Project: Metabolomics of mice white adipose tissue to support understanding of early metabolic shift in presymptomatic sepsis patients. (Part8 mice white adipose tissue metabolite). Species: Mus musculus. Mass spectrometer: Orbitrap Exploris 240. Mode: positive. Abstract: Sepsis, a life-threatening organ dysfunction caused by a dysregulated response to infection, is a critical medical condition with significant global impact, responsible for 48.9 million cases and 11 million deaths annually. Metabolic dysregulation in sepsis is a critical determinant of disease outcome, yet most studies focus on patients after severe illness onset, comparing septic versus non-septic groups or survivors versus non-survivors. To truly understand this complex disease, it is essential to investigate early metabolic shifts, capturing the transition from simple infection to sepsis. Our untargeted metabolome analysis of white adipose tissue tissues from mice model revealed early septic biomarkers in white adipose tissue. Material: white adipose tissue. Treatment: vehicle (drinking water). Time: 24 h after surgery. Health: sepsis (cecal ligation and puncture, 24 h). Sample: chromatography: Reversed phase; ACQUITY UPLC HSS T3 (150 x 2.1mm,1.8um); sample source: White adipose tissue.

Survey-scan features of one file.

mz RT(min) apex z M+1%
401.251 6.14 1.2e6 - -
203.139 6.14 9.3e5 - -
398.709 6.14 8.7e5 - -
419.244 6.14 7.9e5 - -
532.820 6.14 7.7e5 - -
343.203 6.14 6.6e5 - -
614.387 6.14 6.3e5 - -
637.352 6.14 5.5e5 3 77
491.806 6.14 4.8e5 - -
635.399 6.14 4.3e5 - -
537.305 6.14 3.7e5 - -
712.855 6.14 3.7e5 - -
150.058 6.14 3.4e5 - -
598.017 6.14 3.3e5 - -
318.677 6.14 3.3e5 - -
629.335 6.14 2.6e5 - -
262.119 6.15 1.4e6 - -
227.079 6.15 1.2e6 - -
302.207 6.15 1.1e6 - -
640.839 6.15 1.1e6 2 65
474.293 6.15 9.7e5 - -
877.435 6.15 7.8e5 2 72
685.400 6.15 7.1e5 - -
314.181 6.15 6.3e5 - -
297.154 6.15 5.6e5 - -
245.091 6.15 4.5e5 - -
159.092 6.15 4.3e5 - -
620.851 6.15 4.3e5 2 89
522.303 6.15 4.2e5 - -
745.409 6.15 3.9e5 2 92
644.390 6.15 3.9e5 - -
501.283 6.15 3.5e5 - -
510.261 6.15 2.2e5 - -
657.404 6.15 1.9e5 - -
253.152 6.16 1.4e6 - -
352.187 6.16 1.3e6 - -
387.296 6.16 1.1e6 - -
721.410 6.16 1.1e6 2 66
502.323 6.16 1.0e6 - -
336.232 6.16 7.3e5 - -
545.818 6.16 6.6e5 2 66
461.334 6.16 5.9e5 - -
417.235 6.16 4.9e5 - -
374.169 6.16 4.9e5 - -
568.290 6.16 4.5e5 - -
72.081 6.16 4.4e5 - -
916.930 6.16 4.2e5 - -
916.729 6.16 4.0e5 - -
130.086 6.16 3.7e5 - -
415.303 6.16 2.8e5 - -
199.058 6.16 2.0e5 - -
550.335 6.17 1.3e6 - -
417.764 6.17 1.2e6 - -
554.797 6.17 8.0e5 2 51
546.609 6.17 6.1e5 - -
669.382 6.17 4.4e5 3 87
708.411 6.17 4.1e5 - -
545.277 6.17 3.6e5 - -
612.998 6.17 3.0e5 - -
845.434 6.17 2.5e5 - -
564.294 6.17 2.3e5 - -
192.069 6.19 1.4e6 - -
156.180 6.19 1.2e6 - -
247.165 6.19 1.2e6 - -
144.066 6.19 1.0e6 - -
574.617 6.19 9.6e5 3 95
117.055 6.19 9.0e5 - -
214.051 6.19 7.4e5 - -
174.058 6.19 5.5e5 - -
96.159 6.19 5.5e5 - -
351.237 6.19 5.2e5 - -
701.380 6.19 2.8e5 - -
726.025 6.19 2.8e5 3 109
467.284 6.19 2.6e5 - -
410.719 6.20 1.8e6 2 42
289.116 6.20 1.4e6 - -
346.180 6.20 1.2e6 - -
296.158 6.20 8.8e5 - -
185.128 6.20 8.1e5 - -
374.872 6.20 7.4e5 - -
546.180 6.20 7.1e5 - -
329.224 6.20 6.4e5 - -
539.290 6.20 5.7e5 2 41
120.081 6.20 4.4e5 - -
759.388 6.20 3.6e5 - -
418.229 6.20 3.5e5 - -
191.118 6.20 3.4e5 - -
209.138 6.20 3.4e5 - -
413.233 6.20 3.3e5 - -
562.306 6.20 3.3e5 - -
671.375 6.20 2.8e5 - -
440.211 6.20 2.7e5 - -
382.226 6.20 2.7e5 - -
423.751 6.20 2.6e5 - -
639.211 6.21 1.3e6 3 81
639.378 6.21 1.2e6 - -
637.042 6.21 1.2e6 - -
636.874 6.21 1.0e6 3 80
552.314 6.21 8.3e5 - -
294.145 6.21 7.4e5 - -
